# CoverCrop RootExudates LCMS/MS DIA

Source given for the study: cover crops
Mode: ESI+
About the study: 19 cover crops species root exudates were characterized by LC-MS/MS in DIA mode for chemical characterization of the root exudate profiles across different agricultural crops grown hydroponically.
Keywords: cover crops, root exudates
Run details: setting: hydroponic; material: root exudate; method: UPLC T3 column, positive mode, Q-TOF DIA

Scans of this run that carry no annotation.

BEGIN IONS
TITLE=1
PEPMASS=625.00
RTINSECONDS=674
95.0857 10
98.9620 19
100.0764 16
124.0874 13
149.0232 11
201.0466 39
276.1750 31
277.1777 9
279.0941 47
301.0753 16
385.1778 10
399.3088 13
427.2453 9
429.2615 100
430.2650 26
441.2610 9
443.3331 22
467.2961 10
487.3596 15
495.3244 9
496.3285 52
496.8304 22
497.3333 10
512.5032 13
531.3878 11
563.5036 19
581.3310 9
591.3879 14
END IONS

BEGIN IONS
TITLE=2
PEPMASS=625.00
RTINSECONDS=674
95.0858 8
98.9617 17
100.0765 14
124.0867 10
149.0235 8
201.0467 36
276.1748 33
277.1780 9
279.0937 39
282.2222 9
301.0759 14
301.1429 8
317.1367 9
385.1783 12
399.3083 12
427.2458 10
429.2614 100
430.2650 23
441.2614 9
443.3342 19
487.3586 14
496.3282 39
496.8295 19
497.3326 7
512.5035 21
531.3867 8
563.5024 16
591.3864 10
END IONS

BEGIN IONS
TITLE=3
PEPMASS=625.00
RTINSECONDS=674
98.9617 17
100.0757 15
124.0873 10
149.0238 9
201.0465 42
256.2637 8
276.1751 35
277.1776 9
279.0938 40
282.2215 9
301.0753 13
317.1372 9
385.1803 15
399.3072 12
427.2438 9
429.2607 100
430.2646 25
441.2614 10
443.3339 19
487.3606 13
496.3285 34
496.8310 18
497.3315 8
512.5037 25
513.5084 9
531.3857 10
563.5035 19
591.3873 11
END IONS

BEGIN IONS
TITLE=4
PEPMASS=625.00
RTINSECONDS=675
98.9618 22
100.0764 17
100.9576 10
124.0871 10
149.0234 9
201.0473 46
276.1750 39
279.0938 48
280.0976 8
282.2207 8
301.0757 13
385.1788 18
399.3088 12
427.2466 10
429.2607 100
430.2654 25
441.2609 11
443.3336 23
457.2927 9
487.3588 15
495.3228 8
496.3282 40
496.8322 18
512.5030 28
513.5082 9
531.3856 10
563.5032 20
591.3858 15
END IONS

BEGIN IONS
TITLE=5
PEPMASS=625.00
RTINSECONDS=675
95.0857 10
98.9614 28
100.0759 21
124.0871 15
149.0238 11
201.0467 57
270.2797 11
276.1756 43
279.0938 62
280.0975 11
282.2220 11
301.0765 20
385.1786 26
399.3073 18
429.2618 100
429.3145 10
430.2651 25
441.2624 17
443.3339 31
457.2928 12
487.3606 21
496.3285 46
496.8298 21
512.5033 28
531.3878 15
563.5042 29
564.5056 11
591.3839 13
END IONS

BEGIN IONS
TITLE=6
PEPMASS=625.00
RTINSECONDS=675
95.0851 15
98.9617 43
100.0757 32
100.9580 17
124.0870 24
124.9647 15
201.0472 84
270.2789 27
276.1750 51
279.0940 100
280.0975 17
282.2220 16
301.0756 30
385.1786 43
399.3070 26
429.2628 94
429.3150 16
430.2640 22
441.2618 25
443.3335 46
457.2923 21
487.3611 33
496.3289 66
496.8307 35
512.5035 30
531.3879 20
563.5032 39
591.3892 24
END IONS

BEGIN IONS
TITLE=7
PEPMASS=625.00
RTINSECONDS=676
95.0853 16
98.9617 38
100.0763 33
124.0875 22
158.1545 18
201.0464 88
214.2178 17
270.2799 47
276.1755 36
279.0939 100
280.0972 17
282.2228 17
301.0768 33
385.1792 49
399.3073 27
429.2614 54
429.3177 16
441.2612 24
443.3339 44
457.2939 25
487.3595 29
495.3210 19
496.3288 51
496.8303 25
512.5026 19
531.3839 18
563.5027 38
591.3890 27
END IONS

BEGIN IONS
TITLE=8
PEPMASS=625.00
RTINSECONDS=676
98.9616 40
100.0759 35
100.9579 20
124.0870 23
158.1538 24
201.0471 92
270.2796 69
276.1761 23
279.0936 100
280.0969 18
301.0757 32
385.1789 54
399.3084 29
429.2618 26
441.2618 30
441.3186 16
443.3336 42
457.2914 33
487.3611 33
495.3240 23
496.3285 59
496.8293 24
512.5061 16
515.3425 16
531.3868 18
563.5028 42
564.5057 19
591.3873 25
END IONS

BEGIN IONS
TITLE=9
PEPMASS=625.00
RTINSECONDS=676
98.9617 38
100.0763 33
100.9574 16
124.0881 24
158.1546 31
201.0466 90
270.2795 71
279.0941 100
280.0974 18
282.2227 15
301.0760 30
385.1784 51
399.3077 26
429.3154 14
441.2637 28
441.3193 17
443.3346 40
457.2940 39
487.3605 29
488.3685 14
495.3218 18
496.3285 45
496.8309 20
499.3381 14
531.3866 19
563.5042 39
564.5079 15
591.3900 23
END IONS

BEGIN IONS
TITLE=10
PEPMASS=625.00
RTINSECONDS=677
98.9617 46
100.0763 38
100.9571 18
124.0878 30
158.1543 26
201.0469 100
270.2796 76
279.0942 96
280.0988 18
282.2227 17
301.0750 29
385.1793 62
399.3083 28
429.2605 17
441.2614 26
441.3191 31
443.3335 49
457.2930 46
481.3154 21
487.3611 35
488.3679 18
495.3231 23
496.3278 45
496.8303 27
499.3393 20
531.3880 23
563.5034 47
591.3865 23
END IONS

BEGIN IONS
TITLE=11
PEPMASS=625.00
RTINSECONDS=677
98.9617 44
100.0759 36
124.0875 24
158.1542 22
201.0469 92
270.2797 60
279.0939 100
280.0981 20
282.2219 18
301.0759 32
376.3191 20
385.1790 61
399.3090 28
429.2613 39
441.2608 23
441.3180 30
443.3342 46
457.2923 53
481.3157 28
487.3612 34
488.3684 18
495.3231 21
496.3278 38
499.3422 20
531.3865 19
563.5029 42
564.5081 16
591.3897 21
END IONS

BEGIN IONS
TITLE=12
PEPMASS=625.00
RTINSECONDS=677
98.9615 44
100.0763 36
124.0867 25
201.0464 89
270.2795 44
279.0940 100
280.0968 18
301.0755 32
376.3188 34
385.1781 62
399.3072 27
427.2448 18
429.2603 71
430.2626 18
441.2616 26
441.3169 25
443.3330 45
457.2924 63
481.3124 36
485.3438 17
487.3597 31
495.3217 20
496.3284 33
499.3413 21
531.3872 20
563.5040 45
564.5063 18
591.3844 22
END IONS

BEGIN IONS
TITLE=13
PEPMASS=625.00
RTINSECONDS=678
98.9616 33
100.0765 30
124.0869 19
201.0466 82
270.2800 21
279.0938 81
280.0981 14
296.2367 13
301.0761 26
301.1416 16
376.3189 40
385.1783 48
399.3074 22
427.2461 29
429.2610 100
430.2636 23
441.2623 19
441.3167 18
443.3342 32
457.2932 54
458.2948 14
481.3127 25
487.3597 25
496.3302 23
531.3889 16
563.5024 35
591.3898 21
613.4025 13
END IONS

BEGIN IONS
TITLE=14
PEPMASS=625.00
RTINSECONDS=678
98.9623 24
100.0761 20
124.0874 13
149.0235 11
201.0465 52
270.2798 10
279.0934 54
296.2374 11
301.0761 16
301.1421 24
376.3183 36
385.1779 31
399.3068 15
427.2459 34
429.2613 100
430.2639 24
441.2624 14
443.3334 24
457.2929 41
458.2951 10
481.3132 14
487.3587 18
496.3270 13
531.3853 10
563.5027 24
564.5078 10
591.3876 16
613.4031 11
END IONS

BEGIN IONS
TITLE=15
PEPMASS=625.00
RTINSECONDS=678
98.9616 18
100.0759 13
100.9572 8
124.0872 11
149.0237 10
201.0467 41
270.2807 8
279.0937 42
296.2372 9
301.0752 13
301.1418 35
376.3188 24
385.1786 24
399.3085 13
427.2457 52
428.2479 11
429.2615 100
430.2644 23
441.2607 9
443.3342 18
457.2932 36
458.2962 9
487.3607 13
496.3300 10
531.3875 9
563.5037 20
591.3870 11
613.4028 10
END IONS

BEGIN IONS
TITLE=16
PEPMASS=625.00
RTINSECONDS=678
98.9617 21
100.0760 16
124.0871 12
149.0240 11
189.0169 14
201.0469 48
279.0943 49
280.0963 10
301.0751 14
301.1413 62
302.1459 10
376.3188 22
385.1788 25
399.3086 12
427.2455 95
428.2494 21
429.2609 100
430.2640 25
441.2625 12
443.3336 21
457.2918 45
458.2965 12
487.3597 16
495.3253 10
496.3310 10
563.5026 24
591.3878 12
613.3994 11
END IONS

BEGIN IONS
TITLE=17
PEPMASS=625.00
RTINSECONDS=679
98.9616 17
100.0763 16
124.0873 9
149.0242 8
189.0157 13
201.0467 39
270.2799 9
279.0945 41
301.0764 11
301.1414 65
302.1447 10
376.3195 11
385.1788 21
399.3084 10
427.2459 100
428.2494 25
429.2610 64
430.2637 16
443.3337 16
457.2926 41
458.2961 10
487.3606 11
495.3233 8
496.3294 9
563.5031 17
591.3885 12
613.4004 10
620.4109 8
END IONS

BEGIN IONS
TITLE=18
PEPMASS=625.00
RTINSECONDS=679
98.9619 15
100.0761 13
124.0867 8
189.0164 14
201.0470 33
270.2794 9
279.0940 35
280.0983 8
301.0762 11
301.1416 66
302.1456 10
376.3185 7
385.1793 17
399.3085 9
427.2455 100
428.2493 23
429.2603 39
430.2670 10
443.3337 16
457.2928 39
458.2956 10
487.3600 10
495.3264 9
510.3207 10
563.5031 15
591.3889 10
613.3999 10
620.4090 9
END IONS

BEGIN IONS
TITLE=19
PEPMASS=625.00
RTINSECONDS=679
98.9621 17
100.0758 14
124.0874 10
189.0163 12
201.0470 37
270.2797 11
279.0938 39
301.0760 11
301.1416 65
302.1451 10
385.1785 16
399.3064 10
427.2456 100
428.2491 25
429.2610 27
443.3343 17
457.2926 55
458.2970 15
487.3595 13
495.3251 11
499.3389 8
510.3210 14
520.3610 9
563.5033 16
591.3873 14
609.3608 9
613.3998 13
620.4101 9
END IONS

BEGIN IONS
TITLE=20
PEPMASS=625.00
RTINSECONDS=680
98.9620 21
100.0761 19
124.0870 14
201.0469 45
270.2788 13
279.0938 54
301.0760 17
301.1412 66
385.1768 19
399.3074 15
427.2462 100
428.2495 25
429.2588 17
441.3204 13
443.3350 23
457.2926 88
458.2964 24
481.3128 15
487.3591 16
495.3268 16
499.3402 17
510.3201 21
520.3608 14
563.5035 24
591.3877 18
609.3622 19
613.4008 16
620.4108 16
END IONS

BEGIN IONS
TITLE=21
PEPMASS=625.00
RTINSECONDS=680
98.9620 24
100.0764 20
124.0869 14
201.0472 54
279.0937 59
301.0760 17
301.1417 39
385.1794 19
427.2454 58
428.2510 14
441.3203 14
443.3341 21
457.2930 100
458.2975 28
481.3136 30
487.3607 18
495.3268 16
499.3398 24
510.3198 16
520.3615 16
538.5203 13
563.5035 25
569.3766 14
591.3877 18
595.3494 14
609.3623 25
613.3990 18
620.4081 15
END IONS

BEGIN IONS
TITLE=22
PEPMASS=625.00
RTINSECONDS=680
98.9614 16
100.0759 18
124.0870 11
201.0470 45
279.0936 46
301.0753 14
301.1419 17
369.2986 21
376.3186 16
385.1785 14
399.3078 14
427.2468 26
441.3228 17
443.3334 20
457.2929 100
458.2957 27
481.3141 49
482.3164 12
487.3590 16
495.3266 11
499.3399 24
563.5027 21
569.3723 11
591.3885 16
595.3459 20
609.3613 20
613.4009 18
620.4106 16
END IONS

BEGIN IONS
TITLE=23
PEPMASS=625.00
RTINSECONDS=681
98.9619 20
100.0761 17
124.0867 12
201.0466 44
279.0942 47
301.0762 14
306.2795 13
369.2978 29
376.3191 27
399.3096 14
413.3228 14
427.2444 12
441.3206 17
443.3338 19
457.2926 100
458.2958 28
481.3138 61
482.3185 15
487.3593 14
499.3400 21
503.2971 12
563.5038 19
569.3759 12
591.3884 16
595.3459 24
609.3625 17
613.4019 15
620.4096 16
END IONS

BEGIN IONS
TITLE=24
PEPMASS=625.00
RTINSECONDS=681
98.9614 16
100.0760 16
201.0468 41
279.0939 44
301.0757 14
306.2794 18
369.2971 41
376.3193 34
399.3090 14
413.3230 26
441.3193 16
443.3334 19
457.2923 100
457.3507 12
458.2957 28
481.3134 64
482.3167 17
487.3586 13
499.3403 16
501.3739 12
503.2957 13
563.5037 21
569.3755 15
591.3887 17
595.3461 28
609.3613 11
613.4015 13
620.4106 17
END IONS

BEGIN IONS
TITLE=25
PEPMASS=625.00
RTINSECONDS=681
98.9618 18
100.0762 16
124.0876 11
201.0463 40
279.0940 46
301.0753 14
306.2798 17
369.2974 53
370.3022 10
376.3185 37
399.3067 12
413.3234 41
441.3206 13
443.3334 19
457.2921 100
457.3492 22
458.2956 26
481.3129 56
482.3169 14
487.3592 14
501.3742 15
545.4017 11
563.5032 19
569.3759 14
591.3869 16
595.3471 22
613.3985 11
620.4088 17
END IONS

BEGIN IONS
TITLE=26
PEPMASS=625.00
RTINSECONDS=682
98.9618 17
100.0762 14
201.0471 36
214.2167 19
279.0938 37
284.2953 11
306.2794 11
369.2976 52
370.3022 12
376.3188 29
399.3082 11
413.3235 59
414.3261 12
443.3334 17
457.2928 100
457.3497 36
458.2968 26
481.3133 40
487.3564 15
501.3756 23
545.4020 16
563.5029 19
569.3748 14
589.4275 11
591.3893 16
595.3454 15
613.4023 11
620.4092 17
END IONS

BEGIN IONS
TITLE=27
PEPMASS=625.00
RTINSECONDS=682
98.9618 16
100.0759 14
201.0466 44
214.2169 48
279.0945 44
284.2952 18
296.2958 26
301.0758 12
369.2978 54
376.3188 23
413.3240 78
414.3276 17
441.2619 13
443.3328 16
457.2924 100
457.3498 56
458.2959 27
458.3531 14
473.3419 14
481.3125 24
487.3557 16
501.3760 34
545.4020 21
563.5045 20
569.3751 15
589.4269 17
591.3887 14
620.4089 19
END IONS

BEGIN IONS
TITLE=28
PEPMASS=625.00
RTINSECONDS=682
98.9621 18
100.0763 16
133.0867 14
201.0468 38
214.2170 86
279.0939 40
284.2948 23
296.2953 43
301.0766 13
369.2979 50
413.3231 85
414.3271 22
441.2625 14
443.3329 15
457.2924 100
457.3492 76
458.2961 26
458.3528 18
473.3411 15
487.3523 19
501.3758 46
502.3796 13
545.4024 29
563.5024 18
569.3735 15
589.4276 24
591.3870 14
620.4089 19
END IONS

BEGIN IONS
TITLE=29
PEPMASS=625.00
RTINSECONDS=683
98.9616 13
100.0761 11
133.0867 11
201.0466 30
214.2168 100
215.2198 14
279.0939 32
284.2946 20
296.2953 50
369.2978 36
413.3240 73
414.3259 17
441.2622 12
443.3340 13
457.2921 86
457.3494 76
458.2961 22
458.3532 20
473.3394 11
487.3517 15
501.3754 47
502.3797 12
545.4020 27
563.5034 16
569.3748 13
589.4290 21
591.3904 12
620.4088 16
END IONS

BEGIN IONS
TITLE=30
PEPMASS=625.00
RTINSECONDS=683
98.9619 11
100.0763 9
133.0863 10
201.0465 26
214.2168 100
215.2205 14
279.0937 30
284.2951 17
296.2950 50
297.2982 11
301.0764 10
369.2977 27
413.3237 64
414.3268 14
441.2625 11
443.3333 11
457.2920 78
457.3498 77
458.2960 20
458.3529 18
487.3529 12
501.3759 48
502.3795 13
545.4016 28
563.5033 14
589.4280 21
591.3889 9
620.4092 14
END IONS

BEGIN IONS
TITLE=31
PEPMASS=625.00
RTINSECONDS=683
98.9618 12
100.0758 11
133.0865 12
201.0466 27
214.2169 100
215.2205 12
279.0942 31
284.2949 12
296.2953 53
297.2990 11
369.2972 27
413.3234 65
414.3262 13
441.2638 13
443.3332 13
457.2919 89
457.3496 86
458.2957 24
458.3527 20
487.3555 12
501.3759 55
502.3795 14
506.3466 11
545.4023 34
563.5027 15
569.3746 10
589.4282 23
620.4100 17
END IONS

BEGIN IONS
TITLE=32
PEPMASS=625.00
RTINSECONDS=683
98.9618 13
100.0763 12
133.0869 12
201.0469 32
214.2171 79
215.2206 11
279.0938 35
296.2952 44
369.2971 27
413.3237 64
414.3274 15
441.2622 12
443.3337 13
457.2922 100
457.3494 91
458.2961 26
458.3535 21
487.3530 10
501.3763 62
502.3806 14
506.3452 23
545.4019 33
546.4051 10
563.5016 13
569.3756 12
589.4280 25
620.4099 16
620.9126 10
END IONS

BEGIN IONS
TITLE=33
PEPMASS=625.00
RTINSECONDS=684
98.9615 12
100.0759 11
133.0867 10
201.0471 32
214.2171 48
279.0939 33
296.2379 10
296.2953 24
369.2980 27
413.3236 54
414.3267 12
443.3346 13
457.2922 100
457.3496 82
458.2955 27
458.3527 19
487.3578 10
501.3758 53
502.3802 15
506.3457 36
507.3495 10
545.4023 30
547.3646 10
563.5024 14
569.3746 10
589.4277 19
620.4081 18
620.9111 11
END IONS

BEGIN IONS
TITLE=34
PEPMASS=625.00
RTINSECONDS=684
98.9618 12
100.0755 9
133.0863 9
201.0469 29
214.2172 21
278.1000 12
279.0947 33
296.2374 10
296.2954 12
369.2983 26
413.3237 50
414.3261 10
439.2681 13
443.3340 12
457.2926 100
457.3495 72
458.2960 26
458.3530 17
501.3764 47
502.3792 11
506.3446 41
507.3483 12
545.4019 27
563.5048 15
569.3748 10
589.4288 18
620.4084 15
620.9114 10
END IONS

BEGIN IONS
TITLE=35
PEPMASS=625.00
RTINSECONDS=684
98.9620 14
100.0763 10
201.0469 27
214.2177 10
278.1005 14
279.0945 33
296.2368 11
301.0762 10
327.1428 10
369.2977 30
413.3237 48
414.3265 11
439.2661 25
443.3328 13
457.2921 100
457.3492 70
458.2963 29
458.3524 15
501.3753 44
502.3784 11
506.3457 44
507.3492 12
545.4017 24
547.3624 11
563.5031 13
589.4282 17
620.4092 17
620.9104 10
END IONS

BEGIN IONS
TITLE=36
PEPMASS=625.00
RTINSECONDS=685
98.9618 11
100.0758 10
201.0468 28
278.1007 13
279.0947 32
296.2373 12
327.1412 20
369.2979 34
413.3237 50
414.3271 10
439.2668 57
440.2697 13
443.3341 12
457.2924 100
457.3494 64
458.2957 25
458.3530 14
501.3762 40
502.3812 10
506.3456 33
507.3470 9
517.3550 9
525.3496 12
545.4019 23
547.3621 11
563.5027 13
589.4277 15
620.4078 17
END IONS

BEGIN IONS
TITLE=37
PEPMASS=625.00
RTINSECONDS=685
98.9618 11
100.0760 10
133.0875 10
201.0471 28
278.1006 10
279.0948 32
296.2383 12
327.1418 38
369.2976 33
413.3240 54
414.3278 12
439.2668 100
440.2706 25
441.2666 9
443.3337 12
457.2925 92
457.3490 62
458.2962 24
458.3532 14
501.3754 36
502.3787 9
506.3455 19
525.3491 13
545.4020 21
547.3626 11
563.5037 12
589.4279 15
620.4098 17
END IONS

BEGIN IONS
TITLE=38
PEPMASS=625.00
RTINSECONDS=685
98.9622 7
100.0766 6
133.0863 6
201.0467 14
279.0944 17
296.2383 7
327.1418 37
369.2975 19
413.3232 36
414.3274 7
439.2667 100
440.2704 24
441.2686 7
443.3330 7
457.2923 57
457.3497 41
458.2954 14
458.3540 9
501.3761 23
502.3806 6
506.3464 6
525.3483 9
545.4017 14
547.3635 7
563.5034 9
589.4283 10
620.4086 9
620.9108 6
END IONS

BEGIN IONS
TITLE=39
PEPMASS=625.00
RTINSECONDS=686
98.9620 5
133.0866 4
201.0467 14
279.0941 14
296.2376 5
327.1416 34
328.1452 5
369.2970 14
413.3240 30
414.3281 7
439.2665 100
440.2699 24
441.2680 7
443.3326 5
457.2925 42
457.3495 32
458.2968 11
458.3537 8
501.3757 18
502.3808 5
525.3493 8
534.3758 4
545.4023 11
547.3630 5
563.5033 6
589.4280 9
620.4076 7
620.9106 4
END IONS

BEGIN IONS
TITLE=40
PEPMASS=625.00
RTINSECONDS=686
98.9619 4
100.0762 4
133.0863 4
201.0470 9
279.0944 10
327.1417 29
328.1446 4
369.2980 11
413.3243 24
414.3261 5
439.2669 100
440.2705 23
441.2695 7
443.3332 4
457.2925 34
457.3501 27
458.2966 9
458.3539 7
501.3758 16
502.3806 4
525.3500 7
525.8508 4
534.3765 6
545.4021 10
547.3645 4
563.5026 5
589.4292 7
620.4100 5
END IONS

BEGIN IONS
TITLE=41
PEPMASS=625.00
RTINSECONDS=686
133.0860 3
201.0469 7
279.0939 8
327.1418 24
328.1452 3
369.2983 8
413.3238 20
414.3271 5
439.2668 100
439.4790 3
440.2703 24
441.2691 6
443.3348 3
457.2921 30
457.3495 23
458.2965 8
458.3542 6
501.3758 15
502.3792 4
520.3607 5
525.3489 6
525.8510 4
534.3774 6
545.4017 9
547.3629 3
563.5034 4
589.4280 6
620.4086 4
END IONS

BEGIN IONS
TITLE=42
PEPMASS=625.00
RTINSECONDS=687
133.0866 2
201.0467 6
279.0936 7
327.1416 20
369.2973 6
383.2036 3
413.3238 16
414.3267 4
439.2664 100
439.4786 3
440.2701 23
441.2682 6
443.3339 3
457.2918 27
457.3486 19
458.2949 7
458.3531 5
501.3748 12
502.3787 3
520.3613 8
525.3497 6
525.8506 3
534.3758 5
545.4017 8
547.3622 3
563.5032 3
589.4279 5
620.4102 3
END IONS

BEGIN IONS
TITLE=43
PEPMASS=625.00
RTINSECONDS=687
201.0467 5
279.0940 5
327.1418 17
369.2977 4
383.2039 3
413.3239 13
414.3278 3
439.2668 100
439.4790 3
440.2702 24
441.2701 6
443.3360 3
457.2925 24
457.3496 16
458.2964 7
458.3534 4
501.3739 11
502.3793 3
520.3604 9
521.3645 3
525.3485 6
525.8517 4
534.3766 4
545.4028 6
547.3630 2
563.5037 2
589.4285 4
620.4083 2
END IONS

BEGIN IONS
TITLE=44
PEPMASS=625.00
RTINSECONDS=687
201.0465 5
279.0941 5
327.1416 14
369.2975 3
383.2041 3
413.3235 11
414.3276 3
425.2877 3
439.2667 100
439.4788 4
440.2702 23
441.2707 5
443.3359 2
457.2922 23
457.3492 14
458.2962 6
458.3535 3
501.3729 10
502.3761 3
520.3607 10
521.3642 3
525.3493 6
525.8513 4
534.3775 2
545.4021 5
563.5038 2
589.4288 3
620.4130 2
END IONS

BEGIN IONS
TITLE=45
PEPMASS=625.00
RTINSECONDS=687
201.0467 5
279.0938 5
327.1415 14
369.2976 3
383.2047 3
413.3235 11
425.2871 7
439.2667 100
439.4789 4
440.2699 23
441.2694 5
443.3360 3
457.2918 24
457.3491 14
458.2965 6
458.3530 3
501.3717 11
502.3759 3
520.3607 10
521.3638 2
525.3491 7
525.8509 4
526.3515 2
545.4018 5
547.3607 2
563.5034 3
589.4282 3
609.3613 3
END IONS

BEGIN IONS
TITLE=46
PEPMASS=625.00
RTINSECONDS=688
201.0470 6
279.0934 6
327.1416 13
369.2975 3
383.2038 3
413.3241 11
425.2875 19
426.2904 4
439.2668 100
439.4789 3
440.2702 23
441.2694 5
443.3353 3
457.2924 29
457.3497 15
458.2964 8
458.3530 4
501.3721 13
502.3763 3
520.3605 9
525.3494 10
525.8509 5
526.3513 3
545.4020 6
563.5032 3
589.4296 3
609.3604 4
620.4094 3
END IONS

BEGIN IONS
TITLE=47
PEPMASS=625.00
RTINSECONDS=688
98.9620 4
201.0466 9
279.0934 9
327.1416 13
405.3089 4
413.3238 14
425.2874 56
426.2907 13
429.2604 8
439.2666 100
440.2702 22
441.2693 6
443.3355 4
457.2923 44
457.3494 20
458.2958 12
458.3530 4
501.3717 16
502.3750 4
520.3608 8
525.3492 18
525.8517 10
526.3505 5
545.4023 7
563.5030 4
589.4282 4
609.3616 8
620.4108 4
END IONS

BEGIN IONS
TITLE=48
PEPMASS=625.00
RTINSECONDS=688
201.0467 11
279.0944 12
327.1421 7
405.3099 5
413.3238 15
425.2878 100
426.2908 23
429.2618 19
430.2661 5
439.2674 60
440.2707 14
441.2679 5
443.3363 5
457.2927 51
457.3496 19
458.2965 14
458.3541 4
501.3728 15
520.3605 5
524.3357 4
525.3492 23
525.8513 12
526.3521 6
545.4033 7
547.3629 4
563.5037 6
609.3610 9
620.4111 5
END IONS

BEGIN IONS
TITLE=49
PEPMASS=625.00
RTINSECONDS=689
98.9619 3
100.0763 3
149.0232 4
171.1384 4
201.0474 8
279.0941 9
405.3092 4
413.3234 10
425.2875 100
426.2913 23
427.2947 3
429.2611 28
430.2648 7
439.2667 19
440.2711 4
443.3331 3
457.2928 39
457.3501 12
458.2958 10
501.3728 9
524.3348 5
525.3493 19
525.8521 10
526.3522 5
545.4026 4
563.5030 4
609.3615 6
620.4101 4
END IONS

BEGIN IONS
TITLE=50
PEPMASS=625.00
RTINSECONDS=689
149.0235 6
171.1380 4
201.0468 8
279.0940 9
317.1367 4
369.2980 3
405.3091 4
413.3235 9
425.2878 100
425.4968 3
426.2911 22
427.2928 3
429.2616 40
430.2652 10
439.2669 6
443.3344 3
457.2930 35
457.3496 9
458.2961 9
501.3707 9
524.3359 5
525.3488 19
525.8517 10
526.3523 4
545.4026 4
563.5025 4
609.3632 4
620.4104 3
END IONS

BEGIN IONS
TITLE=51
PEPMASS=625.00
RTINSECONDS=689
98.9617 3
149.0238 8
171.1377 4
201.0469 9
279.0943 9
317.1356 6
369.2980 3
405.3082 3
413.3239 8
425.2876 100
426.2908 22
427.2936 4
429.2614 58
430.2646 14
441.2627 3
443.3331 4
457.2924 38
457.3493 10
458.2955 10
501.3685 9
524.3359 6
525.3488 22
525.8516 11
526.3519 4
545.4029 3
563.5040 4
609.3609 4
620.4105 3
END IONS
